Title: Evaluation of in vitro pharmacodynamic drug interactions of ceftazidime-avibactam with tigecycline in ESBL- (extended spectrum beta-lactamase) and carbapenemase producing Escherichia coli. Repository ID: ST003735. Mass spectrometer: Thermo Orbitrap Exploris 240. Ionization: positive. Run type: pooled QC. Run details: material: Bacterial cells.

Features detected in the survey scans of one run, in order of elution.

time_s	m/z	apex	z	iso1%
43	300.061	6.7e5	-	-
43	434.275	6.4e5	-	-
44	468.389	5.0e6	1	24
44	556.441	4.3e6	1	27
44	512.415	4.3e6	1	32
44	424.363	4.2e6	1	24
44	503.107	3.2e6	1	34
44	132.065	3.0e6	-	-
44	452.394	2.3e6	1	25
44	380.337	2.0e6	1	22
44	438.378	1.9e6	-	-
44	526.431	1.9e6	1	37
44	363.310	1.7e6	-	-
44	688.519	1.6e6	-	-
44	484.384	1.3e6	-	-
44	73.046	1.1e6	-	-
44	614.447	1.0e6	-	-
44	70.022	1.0e6	-	-
44	359.028	9.7e5	1	30
44	658.509	9.2e5	-	-
44	570.420	9.1e5	-	-
44	394.352	8.8e5	-	-
44	792.245	8.7e5	1	44
44	526.394	8.5e5	-	-
44	672.525	7.8e5	-	-
44	440.358	7.6e5	-	-
44	616.462	7.5e5	-	-
44	241.143	7.5e5	-	-
44	475.297	6.3e5	-	-
44	651.144	6.2e5	1	56
44	415.036	6.0e5	-	-
44	268.978	6.0e5	-	-
45	642.209	3.9e6	1	55
45	78.024	3.0e6	-	-
45	716.228	2.9e6	1	73
45	686.181	2.5e6	1	57
45	86.248	1.5e6	-	-
45	308.025	1.3e6	-	-
45	790.246	1.3e6	-	-
45	760.199	9.1e5	-	-
45	577.125	8.9e5	-	-
45	382.044	8.7e5	-	-
45	78.135	8.3e5	-	-
45	762.178	7.9e5	1	74
45	269.138	7.9e5	-	-
45	416.215	7.3e5	-	-
45	78.246	6.7e5	-	-
45	684.202	6.0e5	-	-
45	282.050	6.0e5	-	-
45	500.378	5.9e5	-	-
46	536.165	2.5e6	1	34
46	667.175	1.9e6	1	52
46	268.227	1.9e6	1	16
46	432.238	1.4e6	-	-
46	610.183	1.3e6	1	53
46	228.196	1.1e6	-	-
46	741.193	1.0e6	1	72
46	791.247	1.0e6	-	-
46	252.232	9.8e5	-	-
46	382.280	7.3e5	-	-
47	387.193	2.9e6	1	23
47	294.242	2.6e6	1	18
47	338.341	2.6e6	1	20
47	280.263	2.1e6	1	23
47	298.346	2.0e6	1	28
47	312.253	1.6e6	-	-
47	292.227	1.3e6	1	25
47	313.248	1.2e6	-	-
47	316.284	1.1e6	-	-
47	270.315	8.4e5	-	-
47	336.250	6.6e5	-	-
48	296.258	5.0e6	1	18
48	415.211	3.3e6	-	-
48	298.274	1.6e6	1	21
48	855.245	9.7e5	1	39
49	370.270	6.8e6	-	-
49	299.233	1.8e6	1	19
49	344.242	1.1e6	-	-
49	226.180	1.0e6	-	-
49	341.207	8.3e5	-	-
49	328.248	6.2e5	-	-
49	270.242	5.9e5	-	-
50	340.223	6.8e6	-	-
50	227.175	5.9e6	1	15
50	356.254	5.2e6	-	-
50	368.254	4.1e6	-	-
50	305.186	3.2e6	1	21
50	354.238	3.1e6	1	15
50	297.217	2.4e6	-	-
50	325.175	2.1e6	-	-
50	261.160	1.9e6	-	-
50	327.191	1.8e6	-	-
50	358.368	1.8e6	-	-
50	331.201	1.8e6	-	-
50	181.133	1.4e6	-	-
50	420.249	9.7e5	-	-
50	352.223	9.6e5	-	-
50	186.149	7.5e5	-	-
50	470.297	6.6e6	1	22
50	213.160	4.6e6	1	13
50	392.254	4.2e6	-	-
50	489.307	3.7e6	-	-
50	158.117	1.9e6	-	-
50	432.280	1.7e6	-	-
50	324.192	1.3e6	-	-
50	288.289	1.1e6	-	-
50	358.233	1.0e6	-	-
50	408.249	1.0e6	-	-
50	386.228	9.3e5	-	-
50	425.276	8.3e5	-	-
50	381.215	7.1e5	-	-
50	287.196	7.0e5	-	-
50	247.144	6.9e5	-	-
51	257.186	3.6e6	-	-
51	369.165	1.3e6	-	-
51	498.303	1.2e6	-	-
51	511.287	9.8e5	-	-
51	442.266	9.4e5	-	-
51	553.333	9.2e5	-	-
51	454.265	7.9e5	-	-
51	612.334	7.0e5	-	-
51	179.154	5.9e5	-	-
52	429.270	1.2e6	-	-
52	489.237	1.1e6	-	-
52	291.170	9.0e5	-	-
53	376.255	8.0e5	-	-
53	166.113	6.6e5	-	-
54	303.214	1.2e6	-	-
54	527.282	9.4e5	-	-
55	227.139	3.0e6	1	13
55	191.154	2.4e6	-	-
55	497.271	2.3e6	1	24
55	463.289	2.2e6	-	-
55	411.260	1.9e6	1	22
55	479.262	1.4e6	1	22
55	371.229	1.2e6	-	-
55	364.184	9.2e5	-	-
55	183.113	6.4e5	-	-
55	433.242	6.3e5	-	-
56	415.255	3.3e6	1	22
56	270.192	1.8e6	-	-
56	261.123	1.8e6	-	-
56	350.174	1.6e6	-	-
56	440.250	8.4e5	-	-
56	378.213	7.9e5	-	-
56	169.097	7.8e5	-	-
56	243.170	6.0e5	-	-
56	397.244	5.9e5	-	-
56	165.138	5.9e5	-	-
57	255.170	3.1e6	1	14
57	360.192	1.0e6	-	-
57	321.181	9.9e5	-	-
57	328.187	7.8e5	-	-
57	173.128	5.9e5	-	-
58	259.165	1.4e6	-	-
58	261.127	8.9e5	-	-
59	376.186	2.8e6	-	-
59	479.297	1.8e6	1	25
59	374.228	1.7e6	1	20
59	485.260	1.6e6	-	-
59	340.186	1.5e6	-	-
59	213.123	1.4e6	-	-
59	584.328	1.3e6	-	-
59	151.123	9.8e5	-	-
59	243.149	9.2e5	-	-
59	360.158	9.1e5	-	-
59	464.292	6.9e5	-	-
59	686.453	6.4e5	-	-
60	366.236	5.9e6	1	18
60	332.218	4.5e6	-	-
60	382.210	3.5e6	1	16
60	657.454	3.3e6	1	39
60	683.469	3.1e6	1	44
60	659.470	3.1e6	1	36
60	782.537	2.5e6	1	51
60	461.273	1.9e6	1	25
60	364.220	1.7e6	1	20
60	414.279	1.4e6	-	-
60	380.194	1.4e6	-	-
60	441.297	1.2e6	-	-
60	247.111	1.1e6	-	-
60	754.506	1.1e6	1	52
60	201.123	1.1e6	-	-
60	477.247	1.0e6	-	-
60	780.521	9.8e5	1	46
60	449.273	9.2e5	-	-
60	719.469	7.6e5	-	-
60	183.149	7.2e5	-	-
60	343.236	6.8e5	-	-
60	585.433	6.8e5	-	-
60	345.251	6.7e5	-	-
60	300.155	6.3e5	-	-
60	406.197	6.3e5	-	-
60	414.234	6.0e5	-	-
61	588.432	5.5e6	1	39
61	669.453	4.9e6	1	39
61	586.380	3.9e6	1	27
61	181.097	3.4e6	1	9
61	471.245	2.3e6	1	24
61	318.202	2.2e6	1	19
